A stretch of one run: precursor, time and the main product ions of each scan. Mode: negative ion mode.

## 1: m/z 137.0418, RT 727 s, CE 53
91.9897 47
91.9950 23
92.0483 100
93.0354 50
119.0186 18
137.0417 61

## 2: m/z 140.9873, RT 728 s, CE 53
55.5648 72
56.3960 86
61.0508 89
66.1960 87
76.0030 96
80.1747 98
97.5971 90
119.3286 100

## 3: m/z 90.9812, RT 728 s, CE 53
51.2321 85
57.0202 82
68.0503 90
85.3164 100
87.9707 91

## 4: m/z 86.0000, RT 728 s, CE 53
55.1872 11
63.1851 11
68.7452 11
82.5734 12
86.0002 100

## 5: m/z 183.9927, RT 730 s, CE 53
61.9619 5
66.9243 5
68.9958 100
69.9992 44
91.9917 6
112.9870 9
113.9904 18

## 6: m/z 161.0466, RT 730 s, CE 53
54.5762 28
58.1043 34
70.1640 35
73.0298 100
91.9917 96

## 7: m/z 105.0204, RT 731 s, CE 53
59.0137 100
69.0696 11
75.0285 14
105.0206 17

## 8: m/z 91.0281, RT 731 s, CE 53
62.7062 86
66.1480 100

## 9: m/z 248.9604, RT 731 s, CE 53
52.3334 62
58.5345 63
91.9884 100
131.7447 68
152.3399 73

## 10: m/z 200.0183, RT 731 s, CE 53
58.1178 26
67.5505 27
74.7420 27
88.0414 54
106.4985 26
132.0317 100
154.8689 35

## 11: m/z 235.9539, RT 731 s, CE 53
61.9883 100
77.0987 5
90.9979 6
91.9884 6
91.9931 6
132.1347 5

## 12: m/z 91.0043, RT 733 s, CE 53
55.2298 74
57.7694 89
66.2890 79
82.1822 100
86.1264 90

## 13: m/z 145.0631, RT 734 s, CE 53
57.6968 71
70.0387 60
104.5439 75
125.0219 67
145.0632 100

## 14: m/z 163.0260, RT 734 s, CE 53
50.4912 74
51.0126 85
55.0525 85
81.5568 96
91.9914 100

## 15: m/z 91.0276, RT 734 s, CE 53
50.4763 83
50.6484 80
56.3271 100

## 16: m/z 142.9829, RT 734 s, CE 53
58.9865 85
77.6976 80
78.8082 88
95.9353 100
119.4013 85
131.6511 93
133.2170 93
133.7542 84

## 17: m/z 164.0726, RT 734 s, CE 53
54.2260 66
57.7859 57
58.1699 55
91.9907 100
103.6179 64
137.0738 60
147.0467 86
154.6855 67

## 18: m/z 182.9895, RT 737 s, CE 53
68.9959 100
112.9871 25

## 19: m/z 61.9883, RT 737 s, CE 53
61.9883 100

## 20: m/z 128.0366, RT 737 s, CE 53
71.0079 22
91.0653 24
91.9916 80
105.8984 24
128.0368 100

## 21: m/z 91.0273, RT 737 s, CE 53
66.2611 93
69.1902 100

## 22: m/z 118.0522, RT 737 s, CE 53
72.0093 55
74.0249 100
91.9932 24
118.0525 51

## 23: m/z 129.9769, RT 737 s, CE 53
51.1757 3
53.6731 3
54.4635 3
61.9884 100
64.5565 4
83.4568 4
88.0414 9
97.2949 4

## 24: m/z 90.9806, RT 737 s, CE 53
51.4320 75
69.0454 90
77.9782 100
86.0190 99

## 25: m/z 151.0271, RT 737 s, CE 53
60.0369 41
68.9165 50
91.9901 60
108.0211 54
128.9025 49
151.0275 100

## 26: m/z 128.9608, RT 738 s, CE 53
54.7903 11
67.1439 13
72.1852 14
84.9437 100
86.6042 15
91.9889 15
98.5208 13
106.3160 12

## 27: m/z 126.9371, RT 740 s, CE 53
58.2403 6
72.0895 7
74.4884 7
82.9465 100
97.8354 7
120.3412 7

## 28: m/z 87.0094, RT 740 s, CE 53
52.2106 49
64.6406 43
71.4854 51
77.9788 55
87.0095 100

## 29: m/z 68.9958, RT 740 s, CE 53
63.9991 100

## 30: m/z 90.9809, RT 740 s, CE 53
58.8826 91
78.6272 99
86.7110 100

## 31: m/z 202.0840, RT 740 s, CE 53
88.0412 100
91.9884 54
91.9933 49
113.0373 56
159.1064 32
193.7971 35

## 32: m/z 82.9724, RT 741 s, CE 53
60.9276 75
66.9595 92
69.9281 100

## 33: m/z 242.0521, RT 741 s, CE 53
56.7212 3
61.9883 100
68.5335 4
91.9931 7
121.9794 4

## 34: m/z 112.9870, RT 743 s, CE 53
68.9959 100
112.9871 4

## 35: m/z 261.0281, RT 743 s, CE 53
59.0138 100
71.0137 30
80.9654 86
99.9664 15

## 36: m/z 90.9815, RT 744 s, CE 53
51.8159 73
57.8506 81
61.3626 98
68.0773 100

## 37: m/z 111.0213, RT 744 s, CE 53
78.9594 100
88.8804 8
91.9888 16
91.9937 9
111.0218 28

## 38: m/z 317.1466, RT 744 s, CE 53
88.0412 100
91.9899 50
101.0730 54
147.1741 42
235.0033 50
244.8157 49
317.1493 52

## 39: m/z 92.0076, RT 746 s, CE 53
63.6488 96
70.0165 85
87.0997 100

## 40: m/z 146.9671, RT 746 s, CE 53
61.9884 100

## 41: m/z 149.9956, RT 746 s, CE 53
71.0107 59
91.9937 95
93.9044 79
96.9827 60
149.9956 100

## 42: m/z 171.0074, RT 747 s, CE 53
60.0819 5
63.9219 4
78.9594 100
81.8993 4
91.9880 4
91.9932 4
132.9816 4
136.0748 5
149.9313 5

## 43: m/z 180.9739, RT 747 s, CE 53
63.1688 71
67.4813 84
68.8263 77
75.6581 75
80.8639 100

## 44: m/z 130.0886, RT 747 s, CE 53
59.0751 5
61.9884 100
88.0410 9
91.9890 8
107.1071 6
124.0240 6
130.0889 8

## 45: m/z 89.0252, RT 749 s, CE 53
71.0140 3
76.5934 2
89.0251 100

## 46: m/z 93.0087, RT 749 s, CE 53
59.5684 47
62.4592 50
65.0146 100
67.4523 57
82.9304 54
93.0102 98

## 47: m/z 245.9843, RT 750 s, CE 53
61.9883 100
137.1645 2
195.0708 2
202.1268 3

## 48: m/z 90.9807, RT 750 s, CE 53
54.5830 82
57.1524 100
61.3102 79
65.8445 89
71.5026 93
72.3310 93
84.1466 87

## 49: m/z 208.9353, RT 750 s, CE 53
58.3988 77
68.9960 100
87.8498 76
91.9906 82
97.2652 87
113.6000 82
161.4556 86
187.3310 78

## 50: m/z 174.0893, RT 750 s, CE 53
61.9884 24
84.9677 8
92.9484 10
126.1484 9
131.0839 100

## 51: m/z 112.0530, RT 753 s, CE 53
54.8740 3
57.3856 3
68.9956 5
97.3636 3
112.0532 100

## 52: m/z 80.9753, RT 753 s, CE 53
67.6250 100
77.5644 100

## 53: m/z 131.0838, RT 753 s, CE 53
86.9408 27
89.9403 16
91.9931 17
95.0795 16
131.0840 100

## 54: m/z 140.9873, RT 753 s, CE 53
76.9705 48
91.9918 100
92.1248 46
127.0067 51

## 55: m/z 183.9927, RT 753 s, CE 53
68.9958 100
69.9992 60
91.9889 10
112.9874 14
113.9911 24
158.9505 9

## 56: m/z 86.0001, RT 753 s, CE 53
54.0201 12
58.9806 13
60.2877 14
65.8478 15
74.3641 13
86.0002 100

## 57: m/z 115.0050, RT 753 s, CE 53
57.9317 28
63.8938 28
63.9135 27
71.0145 31
91.9907 100

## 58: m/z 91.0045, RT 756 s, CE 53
54.5479 100
60.1495 98
84.1296 100

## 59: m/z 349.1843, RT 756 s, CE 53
91.9916 18
131.0841 100
174.0890 10
241.2813 10

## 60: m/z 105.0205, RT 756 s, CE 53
54.0735 10
59.0138 100
72.9935 15
91.9913 16
105.0207 22

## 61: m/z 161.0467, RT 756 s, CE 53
55.9216 44
62.0667 47
71.0147 47
73.0299 100
91.9910 92

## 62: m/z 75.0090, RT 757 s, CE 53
50.8186 7
59.1489 6
66.2429 8
75.0090 100

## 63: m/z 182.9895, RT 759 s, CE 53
68.9959 100
112.9871 26

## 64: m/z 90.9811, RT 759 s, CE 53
53.2461 78
55.0761 79
55.2665 87
55.9221 98
76.8969 92
83.6509 100

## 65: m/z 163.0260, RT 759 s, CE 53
91.9932 100
107.4324 73

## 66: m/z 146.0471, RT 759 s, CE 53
54.1881 40
57.1862 48
57.3097 42
58.4026 40
70.5358 44
91.9924 100
101.1990 51
102.0574 72
105.5599 51
116.9140 57

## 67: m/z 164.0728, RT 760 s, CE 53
55.9929 64
91.9922 100
112.0285 57
114.8403 59
147.0469 78

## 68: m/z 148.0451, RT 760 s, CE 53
54.5193 68
66.6230 80
71.0140 100
71.7861 78
76.0599 86
79.0777 93
101.5086 87

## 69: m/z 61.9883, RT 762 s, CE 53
61.9883 100

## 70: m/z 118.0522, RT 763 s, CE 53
72.0094 36
73.9707 17
74.0250 100
113.8810 19
118.0522 41

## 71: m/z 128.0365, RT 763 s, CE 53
118.9632 19
128.0369 100

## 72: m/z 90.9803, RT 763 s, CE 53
51.6640 80
57.9656 77
58.4899 70
69.3005 73
73.5812 100

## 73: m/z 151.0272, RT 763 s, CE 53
91.9921 70
100.8769 43
130.9321 47
151.0278 100

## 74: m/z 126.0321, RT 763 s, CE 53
65.0387 64
84.9493 90
91.9895 95
92.2352 100

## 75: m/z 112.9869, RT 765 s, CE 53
68.9959 100
112.9874 3

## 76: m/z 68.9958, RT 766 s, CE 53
62.2660 77
63.4812 100

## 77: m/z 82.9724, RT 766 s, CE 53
54.8989 73
66.0983 100
75.0617 96

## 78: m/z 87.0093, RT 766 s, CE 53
53.3407 45
57.6130 44
68.1772 51
81.4391 62
82.7954 57
87.0096 100

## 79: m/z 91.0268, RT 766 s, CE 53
58.6907 82
59.6391 89
76.6543 94
81.9887 100
85.7824 95
88.6161 94

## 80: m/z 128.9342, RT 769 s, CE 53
53.2661 10
53.4930 10
53.6825 10
57.1293 12
68.5215 12
69.2720 12
71.4976 11
84.9436 100
91.9892 21
91.9940 14
111.4459 13

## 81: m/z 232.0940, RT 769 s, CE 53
74.0251 25
91.9657 9
99.9268 100
113.0372 18
115.9221 16
170.1877 9
187.9438 10
232.0936 12

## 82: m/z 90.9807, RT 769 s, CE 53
56.4899 95
58.3185 87
66.0184 100
77.4598 100
77.5710 84
79.5840 99

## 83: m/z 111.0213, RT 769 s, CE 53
76.0247 7
78.9593 100
97.9410 7
111.0215 21

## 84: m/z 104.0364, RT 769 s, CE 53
50.0228 19
72.0091 33
74.0250 100
91.9905 26
104.0363 41

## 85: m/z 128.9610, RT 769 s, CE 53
50.9714 12
55.0183 14
78.0001 11
84.9436 100
91.9912 22
95.9945 14

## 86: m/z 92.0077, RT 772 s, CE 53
55.2026 78
56.7442 83
62.1436 89
65.3356 97
67.2375 83
70.0277 89
82.4398 100

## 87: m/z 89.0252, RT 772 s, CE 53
51.7179 2
57.9600 2
71.0140 4
80.2546 2
89.0251 100

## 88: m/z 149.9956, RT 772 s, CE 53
56.9119 49
73.1587 50
86.3726 51
91.0776 50
95.4950 53
104.6829 57
140.6022 54
149.9955 100

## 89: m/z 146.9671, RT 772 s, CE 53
61.9883 100
91.9918 11

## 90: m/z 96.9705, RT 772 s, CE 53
78.9594 100
96.9704 9

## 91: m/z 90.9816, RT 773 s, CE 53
65.2688 98
75.0810 100

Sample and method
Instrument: Thermo Q Exactive Orbitrap
Study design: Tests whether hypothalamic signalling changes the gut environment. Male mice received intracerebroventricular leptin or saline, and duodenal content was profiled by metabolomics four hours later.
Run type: pooled QC
This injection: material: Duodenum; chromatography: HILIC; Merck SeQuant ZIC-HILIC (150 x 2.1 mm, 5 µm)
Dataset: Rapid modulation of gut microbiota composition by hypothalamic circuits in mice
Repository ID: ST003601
